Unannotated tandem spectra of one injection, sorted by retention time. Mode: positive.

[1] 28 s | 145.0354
Product m/z = 122.0195, 100.1123, 97.0079, 78.9973, 99.0035, 104.0087, 80.9927, 60.9869
Abund = 999, 152, 133, 65, 62, 42, 32, 30

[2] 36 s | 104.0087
Product m/z = 97.0078, 99.0034, 78.9972, 60.9581, 81.0145, 58.0655, 60.0811, 60.9869, 80.9928, 72.0096
Abund = 999, 377, 214, 205, 95, 90, 42, 31, 22, 22

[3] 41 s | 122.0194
Product m/z = 122.0195, 97.0078, 99.0035, 78.9973, 60.9868, 80.9928, 104.0089
Abund = 999, 259, 131, 105, 45, 44, 41

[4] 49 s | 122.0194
Product m/z = 122.0195, 97.0079, 99.0035, 78.9973, 60.9868, 104.0087, 80.9929, 62.9826
Abund = 999, 253, 129, 95, 50, 48, 37, 6

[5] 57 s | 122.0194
Product m/z = 122.0195, 97.0078, 99.0035, 78.9972, 60.9868, 80.9928, 104.0087
Abund = 999, 267, 141, 111, 47, 46, 46

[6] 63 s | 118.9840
Product m/z = 68.9523, 101.0259, 115.1385, 91.0545
Abund = 999, 112, 25, 24

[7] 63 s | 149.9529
Product m/z = 105.9632, 122.0195, 99.0035, 132.0039, 97.0079, 80.9930, 104.0089, 107.9505, 78.9972, 82.9472
Abund = 999, 937, 437, 149, 129, 64, 62, 48, 47, 47

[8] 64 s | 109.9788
Product m/z = 87.0042, 86.9930, 105.0035, 100.0246, 68.9824, 68.9524, 82.0140, 77.9989, 96.0094, 72.9374
Abund = 999, 768, 651, 506, 452, 383, 269, 204, 116, 45

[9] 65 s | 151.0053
Product m/z = 128.0195, 100.0246, 86.9929, 82.0140, 68.9825, 105.0034, 110.0088, 146.0301, 118.0351, 68.9522
Abund = 999, 564, 452, 376, 274, 254, 241, 183, 113, 22

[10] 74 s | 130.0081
Product m/z = 97.0079, 78.9972, 120.0240, 88.9527, 125.0033, 107.0010, 84.0811, 102.0222, 60.9869, 106.9922
Abund = 999, 196, 189, 86, 59, 50, 46, 45, 37, 26

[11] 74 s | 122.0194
Product m/z = 122.0195, 97.0079, 78.9972, 60.9869, 99.0035, 80.9930, 104.0091, 85.0255
Abund = 999, 157, 138, 102, 95, 66, 60, 14

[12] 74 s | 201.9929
Product m/z = 97.0078, 148.0187, 130.0083, 78.9972, 120.0238, 125.0027, 178.9769, 106.9922, 102.0132, 196.9874
Abund = 999, 934, 353, 249, 191, 83, 47, 45, 41, 40

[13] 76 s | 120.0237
Product m/z = 120.0238, 97.0079, 78.9971, 60.9869, 102.0133, 95.9601, 82.0865
Abund = 999, 810, 391, 263, 162, 37, 35

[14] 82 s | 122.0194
Product m/z = 122.0195, 97.0078, 78.9973, 99.0034, 60.9869, 104.0089, 80.9930, 73.0301
Abund = 999, 168, 125, 105, 81, 63, 24, 13

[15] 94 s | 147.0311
Product m/z = 124.0152, 142.0258, 128.9510, 97.0078, 55.9349, 99.0035, 147.0320, 78.9971, 106.0042
Abund = 999, 148, 122, 77, 70, 66, 34, 29, 27

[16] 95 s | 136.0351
Product m/z = 122.0195, 113.0191, 136.0352, 99.0035, 97.0078, 80.9928, 78.9972, 104.0086, 111.0235, 60.9869
Abund = 999, 381, 284, 232, 173, 57, 56, 50, 49, 23

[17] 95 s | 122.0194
Product m/z = 122.0195, 97.0077, 78.9971, 60.9868, 99.0034, 104.0087, 80.9927, 89.9739
Abund = 999, 186, 148, 130, 86, 48, 42, 20

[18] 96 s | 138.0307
Product m/z = 124.0151, 115.0147, 122.0195, 133.0254, 97.0080, 136.0352, 99.0034, 113.0189, 106.0044, 78.9972
Abund = 999, 382, 144, 139, 113, 112, 70, 44, 32, 31

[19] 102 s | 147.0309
Product m/z = 124.0151, 142.0256, 128.9509, 97.0078, 55.9348, 99.0035, 147.0312, 106.0043, 78.9971, 122.0194
Abund = 999, 138, 103, 70, 59, 49, 38, 31, 28, 21

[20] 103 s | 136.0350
Product m/z = 122.0194, 113.0191, 136.0351, 99.0034, 97.0078, 78.9971, 80.9927, 104.0086, 111.0235
Abund = 999, 388, 279, 231, 186, 65, 47, 46, 42

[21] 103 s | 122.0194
Product m/z = 122.0194, 97.0078, 99.0034, 78.9972, 104.0086, 80.9928, 60.9868
Abund = 999, 253, 111, 85, 44, 40, 33

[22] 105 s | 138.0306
Product m/z = 124.0151, 115.0148, 122.0193, 133.0256, 136.0353, 97.0081, 99.0034, 113.0189, 138.0310, 78.9972
Abund = 999, 337, 142, 131, 104, 86, 68, 51, 37, 31

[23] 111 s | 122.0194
Product m/z = 122.0194, 97.0078, 99.0034, 78.9972, 80.9927, 60.9868, 104.0085
Abund = 999, 252, 135, 86, 44, 40, 36

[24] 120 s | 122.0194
Product m/z = 122.0194, 97.0078, 99.0035, 78.9972, 104.0087, 60.9868, 80.9928, 120.0238
Abund = 999, 250, 133, 104, 42, 38, 34, 10

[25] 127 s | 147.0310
Product m/z = 124.0151, 142.0257, 128.9509, 97.0079, 55.9348, 99.0035, 106.0041, 147.0316, 78.9973, 122.0191
Abund = 999, 162, 101, 75, 45, 42, 39, 36, 29, 27

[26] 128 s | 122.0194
Product m/z = 122.0195, 97.0078, 99.0035, 78.9972, 80.9928, 104.0087, 60.9868, 120.0240
Abund = 999, 255, 137, 101, 48, 47, 47, 5

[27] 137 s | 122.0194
Product m/z = 122.0195, 97.0078, 99.0035, 78.9972, 104.0087, 60.9869, 80.9928, 120.0238
Abund = 999, 262, 126, 97, 47, 40, 32, 15

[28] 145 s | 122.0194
Product m/z = 122.0195, 97.0078, 99.0034, 78.9972, 104.0087, 80.9927, 60.9868, 120.0236
Abund = 999, 259, 132, 105, 44, 41, 41, 6

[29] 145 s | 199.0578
Product m/z = 199.0580, 70.0653, 74.0968, 52.9731
Abund = 999, 200, 119, 20

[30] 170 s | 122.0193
Product m/z = 122.0195, 97.0078, 99.0035, 78.9973, 60.9869, 104.0087, 80.9927, 120.0240
Abund = 999, 248, 123, 103, 44, 42, 33, 9

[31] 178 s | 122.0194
Product m/z = 122.0194, 97.0078, 99.0034, 78.9972, 104.0087, 60.9868, 80.9927, 79.0181
Abund = 999, 269, 128, 101, 51, 45, 41, 5

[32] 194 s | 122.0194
Product m/z = 122.0195, 97.0079, 99.0035, 78.9973, 104.0087, 80.9928, 60.9868, 120.0238, 62.9826
Abund = 999, 253, 128, 95, 44, 43, 39, 11, 5

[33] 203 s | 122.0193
Product m/z = 122.0194, 97.0078, 99.0034, 78.9972, 60.9868, 104.0086, 80.9927, 120.0239
Abund = 999, 235, 122, 95, 44, 41, 38, 6

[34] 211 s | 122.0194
Product m/z = 122.0194, 97.0078, 99.0035, 78.9972, 104.0086, 80.9927, 60.9868, 79.0180
Abund = 999, 254, 118, 90, 50, 43, 38, 5

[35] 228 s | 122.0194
Product m/z = 122.0195, 97.0079, 99.0035, 78.9972, 60.9869, 104.0088, 80.9928, 62.9825, 79.0180, 120.0238
Abund = 999, 260, 145, 102, 48, 48, 43, 10, 6, 6

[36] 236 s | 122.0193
Product m/z = 122.0195, 97.0078, 99.0034, 78.9972, 60.9869, 80.9928, 104.0087, 62.9825
Abund = 999, 260, 128, 99, 40, 37, 36, 6

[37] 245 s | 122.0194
Product m/z = 122.0195, 97.0078, 99.0035, 78.9972, 80.9927, 104.0085, 60.9868, 120.0238
Abund = 999, 241, 125, 84, 43, 37, 35, 12

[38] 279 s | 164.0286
Product m/z = 56.9652, 100.0244, 118.0101, 70.9806, 109.0046, 127.0153, 118.0352, 111.0023, 101.9970, 120.0076
Abund = 999, 750, 689, 362, 347, 321, 286, 227, 219, 210

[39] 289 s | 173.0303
Product m/z = 150.0144, 122.0194, 99.0035, 132.0037, 104.0087, 97.0077, 80.9930
Abund = 999, 711, 300, 217, 72, 56, 53

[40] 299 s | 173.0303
Product m/z = 150.0143, 122.0194, 56.9653, 132.0039, 99.0036, 109.0046, 80.9928, 125.0235, 118.0105, 129.1382
Abund = 999, 692, 248, 234, 115, 93, 88, 58, 55, 54

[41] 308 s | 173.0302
Product m/z = 150.0144, 122.0195, 132.0035, 99.0033, 104.0088, 80.9927, 126.9990, 67.9833, 60.9867, 83.8948
Abund = 999, 779, 311, 261, 205, 84, 59, 44, 42, 37

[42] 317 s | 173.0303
Product m/z = 150.0144, 122.0194, 99.0035, 132.0038, 97.0078, 80.9928, 104.0086, 126.9984, 173.0301, 149.9811
Abund = 999, 839, 302, 242, 75, 58, 56, 36, 31, 26

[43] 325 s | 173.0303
Product m/z = 150.0145, 122.0195, 99.0036, 132.0037, 97.0078, 104.0085, 80.9928, 173.0306, 149.9807
Abund = 999, 699, 305, 207, 69, 64, 60, 27, 20

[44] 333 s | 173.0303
Product m/z = 150.0144, 122.0195, 99.0035, 132.0038, 80.9929, 104.0085, 97.0077, 126.9983, 149.9789
Abund = 999, 678, 294, 211, 65, 53, 46, 40, 33

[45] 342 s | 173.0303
Product m/z = 150.0144, 122.0195, 99.0034, 132.0037, 104.0086, 97.0079, 80.9928, 126.9982, 149.9796, 78.9972
Abund = 999, 735, 316, 255, 74, 59, 51, 35, 32, 31

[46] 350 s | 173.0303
Product m/z = 150.0145, 122.0195, 99.0035, 132.0037, 80.9927, 104.0087, 97.0079, 126.9983, 78.9971
Abund = 999, 761, 294, 236, 68, 61, 50, 33, 28

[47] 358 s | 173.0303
Product m/z = 150.0144, 122.0195, 99.0035, 132.0038, 104.0088, 97.0079, 80.9928, 78.9972, 126.9984, 149.9808
Abund = 999, 764, 324, 218, 63, 60, 50, 29, 28, 21

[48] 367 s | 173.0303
Product m/z = 150.0144, 122.0195, 99.0035, 132.0038, 97.0077, 104.0083, 80.9927, 78.9972, 126.9983, 173.0298
Abund = 999, 790, 291, 237, 70, 67, 62, 40, 30, 26

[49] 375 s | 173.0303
Product m/z = 150.0145, 122.0195, 99.0035, 132.0038, 97.0080, 104.0087, 80.9930, 126.9982
Abund = 999, 747, 262, 209, 57, 57, 43, 40

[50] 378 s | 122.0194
Product m/z = 122.0195, 79.0181, 56.9653, 97.0077, 70.0129, 78.9973, 88.0232, 99.0033, 80.9929, 60.9868
Abund = 999, 347, 208, 158, 122, 112, 111, 60, 53, 53

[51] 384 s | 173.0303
Product m/z = 150.0145, 122.0195, 99.0035, 132.0038, 104.0087, 80.9928, 97.0079, 126.9983, 173.0303, 78.9972
Abund = 999, 753, 270, 226, 77, 60, 59, 36, 30, 28

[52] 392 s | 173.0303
Product m/z = 150.0145, 122.0195, 99.0035, 132.0038, 104.0087, 97.0077, 80.9927, 126.9985
Abund = 999, 709, 290, 240, 61, 59, 51, 29

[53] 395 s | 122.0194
Product m/z = 122.0195, 79.0181, 97.0078, 56.9653, 99.0035, 88.0233, 70.0128, 78.9972, 104.0089, 80.9928
Abund = 999, 335, 303, 203, 141, 138, 102, 74, 33, 31

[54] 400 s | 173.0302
Product m/z = 150.0144, 122.0195, 99.0035, 132.0038, 104.0087, 80.9928, 97.0079, 78.9971, 126.9983, 149.9807
Abund = 999, 723, 271, 201, 88, 69, 50, 33, 27, 20

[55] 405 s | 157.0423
Product m/z = 120.0767, 157.0428, 119.0687, 92.0578, 56.9651
Abund = 999, 883, 458, 120, 45

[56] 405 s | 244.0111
Product m/z = 244.0116, 157.0426, 203.0481, 156.0392, 120.0765, 202.0445, 118.0654, 119.0741, 119.0675, 160.8708
Abund = 999, 340, 223, 150, 108, 50, 20, 18, 15, 14

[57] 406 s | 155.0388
Product m/z = 120.0766, 119.0688, 72.9373, 113.9639, 92.0578, 90.9479
Abund = 999, 436, 139, 121, 87, 29

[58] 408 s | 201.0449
Product m/z = 155.0455, 120.0766, 154.0422, 119.0678, 184.0246, 142.0139, 138.0191, 166.0138, 92.0576
Abund = 999, 287, 137, 108, 45, 35, 31, 25, 22

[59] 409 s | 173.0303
Product m/z = 150.0144, 122.0194, 99.0035, 132.0037, 104.0085, 97.0077, 80.9925, 126.9985, 173.0307, 78.9972
Abund = 999, 712, 273, 236, 69, 53, 48, 41, 27, 26

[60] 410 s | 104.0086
Product m/z = 60.9581, 97.0079, 81.0146, 99.0033, 72.0091, 90.0197, 78.9972, 58.0655, 60.9869, 84.0367
Abund = 999, 497, 395, 150, 149, 139, 61, 58, 44, 33

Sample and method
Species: Camellia sinensis
MS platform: Thermo Q-Exactive Focus
Run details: material: dark tea leaves
Data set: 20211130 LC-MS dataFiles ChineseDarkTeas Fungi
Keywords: Chinese dark teas, fungi
